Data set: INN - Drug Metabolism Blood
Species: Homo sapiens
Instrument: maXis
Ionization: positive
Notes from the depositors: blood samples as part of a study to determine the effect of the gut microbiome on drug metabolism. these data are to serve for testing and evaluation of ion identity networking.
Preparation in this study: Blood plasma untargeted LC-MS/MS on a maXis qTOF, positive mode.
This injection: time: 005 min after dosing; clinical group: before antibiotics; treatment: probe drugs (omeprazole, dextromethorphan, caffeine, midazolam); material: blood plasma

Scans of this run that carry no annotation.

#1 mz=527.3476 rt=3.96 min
strong (>30%): 101.0593 103.0751 158.0585 171.0984 209.1481 225.0853 227.1442 260.1646 297.1826 310.9753 330.9445 371.1806 413.0702 427.4731 429.8609 471.9145 484.2732 487.4449 493.2957 524.2964 525.2803 525.3217

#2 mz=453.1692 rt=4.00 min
strong (>30%): 453.1715
medium (5-30%): 146.1003 179.0759 243.2077 274.1255 357.0930 360.2575 366.6910 405.0025 410.9648 415.3123 417.9951 450.8880
weak (<5%): 292.9871 368.1817 400.7938 412.1249 451.0303

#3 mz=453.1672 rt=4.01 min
strong (>30%): 453.1642
medium (5-30%): 235.1643 409.1650
weak (<5%): 147.1021 171.0001 214.1662 289.2404 292.9226 311.2606 313.8306 318.8229 354.9043 363.1380 372.7630 378.3150 404.8754 407.9093 416.2173 433.3289 435.2794 438.1686 451.3056

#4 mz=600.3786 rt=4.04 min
strong (>30%): 600.3715
medium (5-30%): 151.0995 247.1009 251.1010 256.1830 264.0110 277.9547 285.0610 286.1226 295.2257 301.7693 317.2010 391.2417 398.8412 398.9582 407.2575 411.3025 513.1691 513.3186 560.0013 578.0460 578.9261

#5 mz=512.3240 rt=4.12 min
strong (>30%): 512.3218
medium (5-30%): 147.1001 191.1341 197.1324 210.8973 217.0351 294.0987 335.2886 361.2687 396.1742 455.1324 467.2787 472.1992 480.2980 492.8928 510.3089 510.3698
weak (<5%): 156.9303 212.9574 247.0197 408.7967 465.1944

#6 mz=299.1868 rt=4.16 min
strong (>30%): 299.1847
medium (5-30%): 133.1023 145.1003 149.1306 174.9695 248.1479 267.9734 270.9012 279.2321 282.2538 282.2811

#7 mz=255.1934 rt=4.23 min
strong (>30%): 255.1954
medium (5-30%): 137.0014 177.1650 194.8463 195.1303 218.1951
weak (<5%): 215.8960 250.9648

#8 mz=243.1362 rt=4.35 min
strong (>30%): 243.1369
medium (5-30%): 139.0745 196.1850 225.1127 229.0495 230.9644 233.8985

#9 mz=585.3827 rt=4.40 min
strong (>30%): 104.1061 145.1114 147.0799 147.0980 254.8944 269.9637 271.8875 297.1238 298.1441 330.8047 337.8282 340.2736 345.0231 346.9643 417.2602 427.7377 456.7661 456.9179 463.7351 569.3246 582.3497 583.2625

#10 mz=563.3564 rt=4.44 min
strong (>30%): 563.3573
medium (5-30%): 101.0579 124.0773 142.9379 164.8519 177.1129 205.1383 249.1640 255.8389 284.2131 295.1523 297.0873 345.2120 363.2908 385.0237 391.2719 441.7925 497.5662 502.0716 520.8356 546.8994 548.9531

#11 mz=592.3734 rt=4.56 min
strong (>30%): 301.1523 592.3720
medium (5-30%): 165.0500 177.1138 185.0765 293.2119 347.9046 353.2852 355.1535 401.2648 405.1744 414.3464 422.2334 437.1153 466.8765 498.7182 502.8872 503.3062 527.7371 558.8180 577.3101 577.5345

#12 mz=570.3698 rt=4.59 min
strong (>30%): 570.3657
medium (5-30%): 83.0207 107.0584 145.1228 151.0851 195.1248 322.9458 340.7261 348.8155 385.1613 393.2782 459.7705 491.7527 494.8972 498.7303 506.3201 509.3208 521.2220 534.6468 536.8191 567.3657 568.1752

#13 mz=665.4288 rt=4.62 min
strong (>30%): 665.4266
medium (5-30%): 101.0584 184.0749 191.1268 199.0310 202.1188 305.2505 353.2856 369.1522 384.2737 407.2090 419.0176 446.2939 485.1837 583.9496 622.0433 625.0620 633.9679 647.1440 660.3649 662.9124 662.9544

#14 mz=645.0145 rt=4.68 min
strong (>30%): 643.4120
medium (5-30%): 80.9467 103.0732 642.3661 643.2880 645.0208
weak (<5%): 87.0434 222.1530 281.1723 301.1412 345.0744 516.8034 531.9991 537.3826 562.4584 581.2189 592.1330 623.0021 635.9532 641.4304 642.4094 642.9038

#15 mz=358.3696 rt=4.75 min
strong (>30%): 358.3690
medium (5-30%): 83.0838 102.0890 139.9444 162.9056 169.0306 187.0446 188.9947 240.8401 265.2491 267.0570 285.0889 301.1395 310.2917 341.2553 351.3301 351.8417 353.8471 356.1104
weak (<5%): 141.0717

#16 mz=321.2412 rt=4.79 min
strong (>30%): 321.2381
medium (5-30%): 179.0971 187.0011 192.1792 203.0237 235.8887 263.2032 275.2716 301.1413 319.2221
weak (<5%): 297.8862

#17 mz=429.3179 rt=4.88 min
strong (>30%): 311.2940 429.3175
medium (5-30%): 109.0593 161.1364 171.0073 184.8998 186.9960 267.8580 292.2234 311.1981 311.7444 312.3006 325.8905 327.1617 376.8468 391.3261 401.8310 403.3596 414.3345 427.3109 427.3400

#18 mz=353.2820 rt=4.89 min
strong (>30%): 331.3043
medium (5-30%): 77.0050 81.0683 95.0157 107.0540 129.0717 131.0897 132.0983 139.8854 142.9280 147.0722 167.1087 191.1063 213.0462 215.1806 229.0325 285.2738 310.1431 313.2966 314.2776 332.3154 349.3105

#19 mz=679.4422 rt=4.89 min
strong (>30%): 679.4374
medium (5-30%): 101.0964 103.0730 189.1501 230.1304 266.2578 310.8038 319.1936 347.2774 407.7152 421.2804 460.7891 462.0568 463.0218 517.0494 551.1080 605.3849 606.6838 609.6409 640.9828 673.0766 677.4827

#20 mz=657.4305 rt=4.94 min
strong (>30%): 657.4318
medium (5-30%): 125.1342 244.8506 273.1836 319.0029 361.2862 362.7664 404.2351 440.9500 456.2336 487.3363 490.2733 519.3262 581.4103 583.2473 584.2067 600.1706 615.1779 617.1945 618.8208 654.4285 655.9012

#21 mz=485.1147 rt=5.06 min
strong (>30%): 485.1121
medium (5-30%): 155.1429 214.1505 261.1412 299.2639 433.3632 465.3594
weak (<5%): 95.0847 135.1130 151.1452 188.0916 212.9578 212.9865 255.2298 268.0047 312.2912 388.8044 399.1648 415.3534 426.0839 432.3501 433.1918

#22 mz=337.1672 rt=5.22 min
strong (>30%): 239.0578 337.1679
medium (5-30%): 170.9957 174.9881 176.9884 182.9943 183.0443 185.0103 189.0061 191.0359 193.0509 199.0271 203.0199 205.0552 213.0382 217.0359 225.0403 227.0358 229.0340 235.1139 237.0441 265.0747

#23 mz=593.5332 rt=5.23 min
strong (>30%): 593.5355
medium (5-30%): 171.0911 223.1011 245.2543 261.0146 291.1475 325.2528 388.3476 391.2007 393.1928 473.3590 557.3137 558.0219 568.3838 575.5213 576.5377 590.4235 591.3842
weak (<5%): 195.0504 308.2685 361.1441 368.1812

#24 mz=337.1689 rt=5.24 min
strong (>30%): 337.1688
medium (5-30%): 155.1053 167.0342 170.9919 177.0173 183.0435 184.9832 185.0068 189.0039 197.0112 201.0020 203.0258 213.0098 225.0409 225.0739 239.0551 251.0604 253.0721 293.1026 335.1498 335.1689 335.2207

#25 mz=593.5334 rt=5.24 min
strong (>30%): 593.5370
medium (5-30%): 89.0582 124.0514 176.1510 184.8997 189.1633 245.2247 262.2160 289.0853 349.3127 352.1883 354.2919 359.2469 407.2330 489.3105 495.0141 507.1065 554.6531 556.3781 559.2728 575.5312 576.5205

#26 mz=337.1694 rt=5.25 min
strong (>30%): 189.0044 337.1676
medium (5-30%): 106.8813 156.9711 170.9942 201.0627 203.0201 211.0261 225.0486 225.2370 226.0500 227.0576 229.0321 233.0865 239.0573 241.0683 247.0587 253.0747 291.1604 311.1326 319.3053 335.1518

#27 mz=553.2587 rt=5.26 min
strong (>30%): 553.2632
medium (5-30%): 205.9254 213.0559 237.1919 249.0474 277.1499 281.1031 325.1087 354.2780 372.2898 419.3640 439.3096 446.0484 488.2926 510.2885 513.3049 527.7889 540.3201 550.5619 550.6266 551.4287 551.6303

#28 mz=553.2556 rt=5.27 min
strong (>30%): 550.6176 553.2592
medium (5-30%): 80.9529 151.1126 161.9703 185.0111 198.1531 218.0469 237.1068 247.1747 251.0737 281.2106 344.3074 368.0795 466.9833 473.3809 531.3190 535.9879 539.8808 551.3190 551.3642 551.6320

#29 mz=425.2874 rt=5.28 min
strong (>30%): 425.2928
medium (5-30%): 95.0831 126.0287 145.1030 147.1171 214.1761 221.1235 225.0955 245.1304 248.0924 250.1751 339.2537 346.3283 359.2109 362.8249 369.3082 387.3311 388.3199 405.3383 407.3029 410.2296 422.8114

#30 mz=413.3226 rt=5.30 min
strong (>30%): 413.3236
medium (5-30%): 86.0968 119.0815 140.0718 167.0581 177.9192 196.9498 233.1927 332.3043 333.3072 334.8247 337.1579 350.7859 353.2708 355.2887 370.7670 372.9753 385.2068 409.2650 411.1979 411.3319

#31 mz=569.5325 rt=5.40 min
strong (>30%): 569.5345
medium (5-30%): 317.2547 551.5164
weak (<5%): 187.8406 191.0636 202.0638 239.2504 261.1439 276.8615 311.2794 313.2888 350.3187 369.2489 441.2985 523.2451 526.2859 527.3032 528.3057 552.5204 553.5170 567.2591 567.3713

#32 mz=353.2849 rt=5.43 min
strong (>30%): 99.0627 331.3017
medium (5-30%): 77.0040 89.0406 117.0781 121.0643 131.0756 146.1080 148.9744 169.0314 169.1558 187.0260 230.1413 272.2463 273.0936 295.1848 313.2807 319.3021 340.2654 349.3221 351.2698 353.2887

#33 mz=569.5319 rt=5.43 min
strong (>30%): 569.5267
medium (5-30%): 339.2486 508.1862 525.3134 567.4044
weak (<5%): 95.0831 97.1038 173.1359 175.0929 184.8924 290.8748 296.1310 376.3282 437.2163 446.2952 488.0600 497.7035 501.1581 521.1808 528.3205 532.4387 567.8453

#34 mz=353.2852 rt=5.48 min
strong (>30%): 77.0046 331.3042 349.3162
medium (5-30%): 95.0132 101.0416 113.0763 115.0740 117.0722 131.0897 145.1087 148.0912 150.8701 181.1266 187.1540 193.0952 197.9280 271.1041 313.2872 314.2991 333.2960 337.1084 351.2507

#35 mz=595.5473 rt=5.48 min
strong (>30%): 595.5511
medium (5-30%): 119.0872 265.1762 265.2563 277.2209 329.1714 349.2413 391.2031 429.0756 447.8250 455.2556 467.2627 554.1065 577.5350 578.5305 593.2568 593.3121 593.3675 593.8717
weak (<5%): 284.8147 552.1038 591.6974

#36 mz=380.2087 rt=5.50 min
strong (>30%): 170.9931 185.0120 203.0192 217.0356 339.1787 357.1945 358.1991
medium (5-30%): 119.9639 189.0038 191.0040 195.0690 197.2195 201.0228 201.0459 223.0952 227.0603 269.1061 283.1157 337.1658 338.9978 339.1496 359.1892

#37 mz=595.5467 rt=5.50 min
strong (>30%): 391.2111 595.5507
medium (5-30%): 115.0809 133.0839 139.0780 147.0889 203.1440 291.9012 373.1910 378.8015 381.3121 392.1990 393.1924 488.3077 540.4559 554.3306 557.4529 559.4575 576.3308 577.5564 592.3394 593.4118

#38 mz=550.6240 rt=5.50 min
strong (>30%): 550.6308
medium (5-30%): 80.9468 102.0235 193.0817 243.9482 263.2355 265.2538 280.9661 297.1356 311.2516 318.2404 321.9951 359.2899 384.7442 423.2815 430.2516 506.2906 516.4458 521.3287 525.3527 547.4130 547.4736

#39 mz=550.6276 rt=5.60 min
strong (>30%): 550.6326
medium (5-30%): 107.9670 195.1411 225.8663 329.1838 334.1338 338.1621 339.8247 373.2805 388.9816 404.3594 409.0040 415.2278 446.7130 487.1827 508.3004 517.8161 529.4333 532.4489 533.4501 547.3501 547.4357

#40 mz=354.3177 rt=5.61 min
strong (>30%): 117.0731 313.2939 331.3057 354.3207
medium (5-30%): 75.0234 77.0038 79.0200 99.0575 125.0284 129.0680 132.0876 147.0817 148.0832 153.0925 159.1191 167.1061 283.6875 295.2791 314.2865 332.3129 349.3114 350.3111

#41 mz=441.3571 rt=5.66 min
strong (>30%): 441.3569
medium (5-30%): 83.0848 95.0848 125.1335 139.1468 141.0511 149.1341 161.1296 184.8869 185.0118 195.1207 204.0865 251.2134 262.7815 265.1072 273.1095 323.2265 357.2542 363.1680 406.8926 421.3560 438.3362

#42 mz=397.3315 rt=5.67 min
strong (>30%): 397.3287
medium (5-30%): 132.1006 133.9792 135.0019 169.0328 228.2063 245.1999 249.1443 251.1339 259.1082 294.8019 303.3759 311.1479 328.8057 373.8414 377.2589 377.7729 379.2600 379.3181 386.8305 389.2416 395.3558

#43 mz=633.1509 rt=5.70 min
strong (>30%): 633.1498
medium (5-30%): 355.0712 371.1032
weak (<5%): 158.0416 185.0137 223.0643 299.0722 334.1259 353.1386 356.0744 357.0673 358.0740 372.1034 373.1015 375.1013 385.0644 447.1204 448.1252 532.5391 537.6418 630.7489 631.3932

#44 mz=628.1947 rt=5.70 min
strong (>30%): 223.0648 355.0703 356.0702 371.1018
medium (5-30%): 189.0193 222.1512 225.0616 239.0988 267.0012 281.0525 285.0103 297.0877 299.0618 343.0130 357.0640 359.0273 372.1021 373.0994 399.8553 429.0720 430.0862 445.1137

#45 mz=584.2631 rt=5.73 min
strong (>30%): 299.1400 584.2643
medium (5-30%): 286.1320 300.1435
weak (<5%): 287.1359

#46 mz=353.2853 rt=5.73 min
strong (>30%): 295.2781 313.2961 331.3075 351.2171
medium (5-30%): 77.0031 94.0398 99.0616 101.0411 127.0955 135.0800 149.1001 171.0211 181.0801 212.1042 235.1806 236.0920 293.1047 310.2231 329.9151 332.2963 347.1817 349.3080

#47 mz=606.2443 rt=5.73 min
strong (>30%): 309.1219 606.2441
medium (5-30%): 263.1152 277.1291 308.1161 310.1241 319.1078 321.1201 322.1284 533.2143 547.2193 562.2557 603.4611
weak (<5%): 241.1307 278.1483 307.1131 339.2508 534.2267 548.2378 560.2401 563.2524 604.4888

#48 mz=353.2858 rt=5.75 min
strong (>30%): 353.2869
medium (5-30%): 75.0249 77.0058 105.0328 113.0819 121.0699 127.0948 194.1310 239.2219 295.1920 311.1296 311.2186 331.3082 351.2125
weak (<5%): 301.2425 304.8154 313.2945 317.1306 333.3206

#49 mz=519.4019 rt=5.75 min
strong (>30%): 239.1622 519.4029
medium (5-30%): 240.1662 303.2319 321.2417 485.4114 495.1544 517.3872
weak (<5%): 221.1518 237.1482 304.2337 305.2418 322.2512 377.2668 405.1009 407.0723 517.3389

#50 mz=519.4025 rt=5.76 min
strong (>30%): 239.1630 519.4033
medium (5-30%): 240.1673 303.2313 304.2320
weak (<5%): 221.1472 321.2502 517.3865

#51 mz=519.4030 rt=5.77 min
strong (>30%): 239.1636 519.4016
medium (5-30%): 237.1476 240.1655 303.2318 304.2311
weak (<5%): 241.1637 257.1737 258.1845 459.1359 503.4188 517.3868

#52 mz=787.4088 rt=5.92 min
strong (>30%): 184.0725 619.4941 620.4904
medium (5-30%): 144.8275 186.0775 282.2796 288.0805 339.2508 353.2629 437.8741 466.9813 480.8766 526.2424 617.4651 617.6410 618.4744 621.4954 641.4688 656.3546 700.5602 702.1516 734.4989

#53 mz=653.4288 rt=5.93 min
strong (>30%): 391.2000 392.1982 393.1983 653.4263
medium (5-30%): 107.9664 147.0787 279.2350 301.1458 307.9247 338.1699 371.1650 373.1360 373.1851 379.7248 389.1788 391.1430 457.0700 597.3829 613.4149 649.8953 650.1849 651.4024

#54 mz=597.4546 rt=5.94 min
strong (>30%): 597.4460
medium (5-30%): 82.9430 97.0987 152.0214 171.1037 202.1702 232.0582 277.1775 279.2310 282.2550 294.9449 395.2564 405.3577 406.3749 419.3325 444.7144 457.0368 522.2445 576.3182 580.4939 595.3810 595.4333

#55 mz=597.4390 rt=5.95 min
strong (>30%): 299.2585 579.5001 597.4430
medium (5-30%): 140.0565 185.1174 190.9000 199.1647 201.1643 225.1795 264.2332 279.2297 323.2283 384.7425 401.3549 405.3646 423.3868 507.3351 523.4368 561.4931 577.4895 580.4980 581.4948

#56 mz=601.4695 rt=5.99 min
strong (>30%): 599.4638 601.4631
medium (5-30%): 87.9735 97.0999 106.9669 139.1445 297.2070 299.2527 299.3258 313.1011 323.1989 356.9810 404.8532 425.3951 470.2415 481.1254 491.3143 562.4854 564.1240 580.5027 598.4336 599.1901

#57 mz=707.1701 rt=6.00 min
strong (>30%): 707.1722
medium (5-30%): 357.0557 373.1038 664.0147 704.2250
weak (<5%): 95.0904 151.0422 190.9346 193.1322 223.0677 282.0571 297.0795 299.0668 324.2584 375.1133 447.1147 448.1231 468.9018 497.7545 512.0089 661.3395 663.0914

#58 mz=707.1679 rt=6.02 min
strong (>30%): 707.1693
medium (5-30%): 268.0022 373.1010 447.1143
weak (<5%): 190.9029 224.0715 284.8198 297.0774 301.0571 355.0497 357.0672 363.2379 371.1010 372.0999 374.1035 432.0903 586.4779 636.4843 690.5709 691.5962 703.4678 705.1445

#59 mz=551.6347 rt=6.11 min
strong (>30%): 551.6363
medium (5-30%): 96.9165 135.1212 151.0035 206.1079 269.1063 282.2810 295.2739 296.2675 297.1273 298.3557 305.2516 316.9798 337.1706 362.8117 399.3673 402.7487 455.9904 481.3960 486.0132 512.0605 515.5723

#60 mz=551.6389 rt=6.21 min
strong (>30%): 551.6349
medium (5-30%): 80.9464 188.9101 251.1435 252.0475 276.8427 282.2738 293.2173 296.2661 296.8704 297.2576 299.0781 369.8005 370.2370 371.1136 381.2949 384.7167 439.8385 517.4567 548.3394 549.0583 549.3453

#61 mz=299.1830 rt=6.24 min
strong (>30%): 299.1822
medium (5-30%): 89.0188 133.9735 158.9666 168.9077 172.9867 184.8883 235.8969 240.1007 251.9137 252.8775 253.1842 255.9077 256.1276

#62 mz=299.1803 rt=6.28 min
strong (>30%): 184.8884 233.8979 235.2372 237.2234 245.2257 253.1638 257.1129 279.9433

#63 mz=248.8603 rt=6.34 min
strong (>30%): 124.0855
medium (5-30%): 80.9449 95.9537 125.0891 148.0888 165.1144 208.1200 226.8617 231.1508 247.1483
